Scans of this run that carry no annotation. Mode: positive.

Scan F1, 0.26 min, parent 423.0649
INTENSE (above 40% of base peak): 203.0529; 365.1057. MODERATE (10-40%): 185.0421; 366.1094. FAINT (below 10%): 204.0567.

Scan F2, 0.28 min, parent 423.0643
INTENSE (above 40% of base peak): 203.0533; 365.1056. MODERATE (10-40%): 185.0415; 366.1086. FAINT (below 10%): 204.0567; 367.1107.

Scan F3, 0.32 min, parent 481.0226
INTENSE (above 40% of base peak): 365.1060. MODERATE (10-40%): 185.0427; 203.0520; 366.1091. FAINT (below 10%): 204.0546.

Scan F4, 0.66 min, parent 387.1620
INTENSE (above 40% of base peak): 387.1641. MODERATE (10-40%): 245.0650.

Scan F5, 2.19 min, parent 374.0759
INTENSE (above 40% of base peak): 163.0396. MODERATE (10-40%): 135.0427; 164.0416. FAINT (below 10%): 117.0328; 145.0276; 181.0536; 215.0514.

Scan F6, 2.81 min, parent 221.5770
INTENSE (above 40% of base peak): 148.0512. MODERATE (10-40%): 176.0580; 177.0653. FAINT (below 10%): 84.0439; 91.0419; 108.0586; 119.0380; 120.0466; 130.0505; 132.0428; 134.0546; 157.0526; 178.0706.

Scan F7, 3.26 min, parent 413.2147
INTENSE (above 40% of base peak): 411.1992. MODERATE (10-40%): 413.2117. FAINT (below 10%): 203.0504; 411.1334.

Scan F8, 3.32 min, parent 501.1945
INTENSE (above 40% of base peak): 473.1625; 501.1935. MODERATE (10-40%): 474.1654. FAINT (below 10%): 317.0886; 319.1285; 335.0937; 341.1216; 369.1513; 370.1542; 475.1685.

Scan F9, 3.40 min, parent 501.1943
INTENSE (above 40% of base peak): 473.1629; 501.1942. MODERATE (10-40%): 474.1677. FAINT (below 10%): 317.0832; 369.1504; 445.1652; 475.1707.

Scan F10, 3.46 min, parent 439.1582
INTENSE (above 40% of base peak): 439.1568. MODERATE (10-40%): 437.2300. FAINT (below 10%): 230.1319; 357.1741; 436.2177.

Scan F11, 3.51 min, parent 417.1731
INTENSE (above 40% of base peak): 417.1740. MODERATE (10-40%): 415.2298. FAINT (below 10%): 149.0234; 163.0398; 415.1767.

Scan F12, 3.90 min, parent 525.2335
INTENSE (above 40% of base peak): 525.2301. MODERATE (10-40%): 137.0584; 163.0749; 219.1019. FAINT (below 10%): 133.0646; 151.0752; 163.0389; 164.0793; 335.0946; 470.1342.

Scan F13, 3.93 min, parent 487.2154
INTENSE (above 40% of base peak): 487.2141. MODERATE (10-40%): 335.0929. FAINT (below 10%): 127.0402; 145.0498; 316.1515.

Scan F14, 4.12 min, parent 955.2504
INTENSE (above 40% of base peak): 301.0709. MODERATE (10-40%): 302.0743; 595.1658. FAINT (below 10%): 303.0788; 463.1252; 596.1686.

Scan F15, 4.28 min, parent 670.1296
INTENSE (above 40% of base peak): 271.0603; 293.0424; 622.0291. MODERATE (10-40%): 287.0556; 587.1370; 623.0338. FAINT (below 10%): 147.0462; 272.0657; 288.0600; 294.0432; 317.0877; 345.0333; 359.0884; 363.0404; 387.0379; 403.0856; 540.0054; 624.0328; 626.2410; 629.1472; 655.1237; 663.1278.

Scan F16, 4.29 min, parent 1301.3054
INTENSE (above 40% of base peak): 271.0604; 651.1562. MODERATE (10-40%): 272.0632; 519.1130; 652.1592. FAINT (below 10%): 653.1604.

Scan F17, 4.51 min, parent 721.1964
INTENSE (above 40% of base peak): 301.0714. MODERATE (10-40%): 271.0604; 302.0728. FAINT (below 10%): 85.0281; 145.0469; 154.0847; 177.0527; 272.0641; 280.1136; 323.0577; 407.1219; 589.1526; 721.1972.

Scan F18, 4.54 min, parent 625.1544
INTENSE (above 40% of base peak): 622.0281. MODERATE (10-40%): 540.0051; 623.0303. FAINT (below 10%): 305.1015; 317.0661; 477.9887; 558.0168.

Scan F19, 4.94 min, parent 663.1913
INTENSE (above 40% of base peak): 301.0707. MODERATE (10-40%): 302.0750; 622.0259. FAINT (below 10%): 213.0761; 315.0858.

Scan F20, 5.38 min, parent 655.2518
INTENSE (above 40% of base peak): 369.1680. MODERATE (10-40%): 309.0738; 370.1688. FAINT (below 10%): 287.0896; 301.1811; 307.1888; 310.0764; 311.2185; 327.0854; 369.0924; 371.1752; 387.1783.

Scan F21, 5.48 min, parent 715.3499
INTENSE (above 40% of base peak): 715.3517. FAINT (below 10%): 271.0598; 553.2988; 713.3306.

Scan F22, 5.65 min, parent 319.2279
INTENSE (above 40% of base peak): 203.0345. MODERATE (10-40%): 147.0456; 173.0250; 217.0142; 233.0446. FAINT (below 10%): 133.1011; 143.0864; 147.0812; 147.1173; 149.0975; 157.1034; 159.0450; 174.0276; 185.0990; 185.1321; 202.0283; 213.1279; 218.0202; 234.0460; 241.1577; 255.2085; 283.2054.

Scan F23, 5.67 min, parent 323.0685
INTENSE (above 40% of base peak): 203.0344. MODERATE (10-40%): 147.0451; 323.0675. FAINT (below 10%): 131.0501; 159.0442; 202.0252; 204.0362.

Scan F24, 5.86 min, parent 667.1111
INTENSE (above 40% of base peak): 309.0719; 323.0676; 325.0661; 345.0507; 622.0278. MODERATE (10-40%): 225.0148; 324.0725; 326.0660; 327.0849; 346.0536; 347.0470; 363.0616; 364.0664; 365.0553; 623.0378. FAINT (below 10%): 287.0921; 310.0595; 317.1756; 328.0846; 345.0021; 558.0114; 624.0405.

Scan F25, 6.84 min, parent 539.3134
INTENSE (above 40% of base peak): 537.3035. MODERATE (10-40%): 483.2500. FAINT (below 10%): 104.1074; 484.2511; 539.3074.

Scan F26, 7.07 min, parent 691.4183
INTENSE (above 40% of base peak): 257.1509; 357.2034. MODERATE (10-40%): 258.1539; 275.1602; 358.2067. FAINT (below 10%): 123.0407; 184.0745; 217.1591; 276.1631; 341.2012.

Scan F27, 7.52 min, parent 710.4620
INTENSE (above 40% of base peak): 301.2176; 369.2042. MODERATE (10-40%): 302.2186. FAINT (below 10%): 205.1213; 219.1375; 323.1959; 347.2226; 707.4031.

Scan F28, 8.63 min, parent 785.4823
INTENSE (above 40% of base peak): 785.4815. MODERATE (10-40%): 184.0752. FAINT (below 10%): 491.2623; 492.2550; 535.2957.

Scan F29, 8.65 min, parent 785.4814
INTENSE (above 40% of base peak): 785.4815. MODERATE (10-40%): 184.0737; 491.2658. FAINT (below 10%): 492.2741.

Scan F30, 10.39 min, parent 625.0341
INTENSE (above 40% of base peak): 622.0289. MODERATE (10-40%): 540.0062; 623.0319. FAINT (below 10%): 477.9908; 558.0168.

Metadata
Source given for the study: food metagenome
Acquired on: maXis
Preparation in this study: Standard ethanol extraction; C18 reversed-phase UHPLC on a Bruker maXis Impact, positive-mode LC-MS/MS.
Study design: Untargeted metabolomics of diverse complex food samples, including condiments, sauces, spices and sweeteners, extracted with ethanol. The study is a survey of food chemistry with no designed group comparison.
Extract: ethanol
Method: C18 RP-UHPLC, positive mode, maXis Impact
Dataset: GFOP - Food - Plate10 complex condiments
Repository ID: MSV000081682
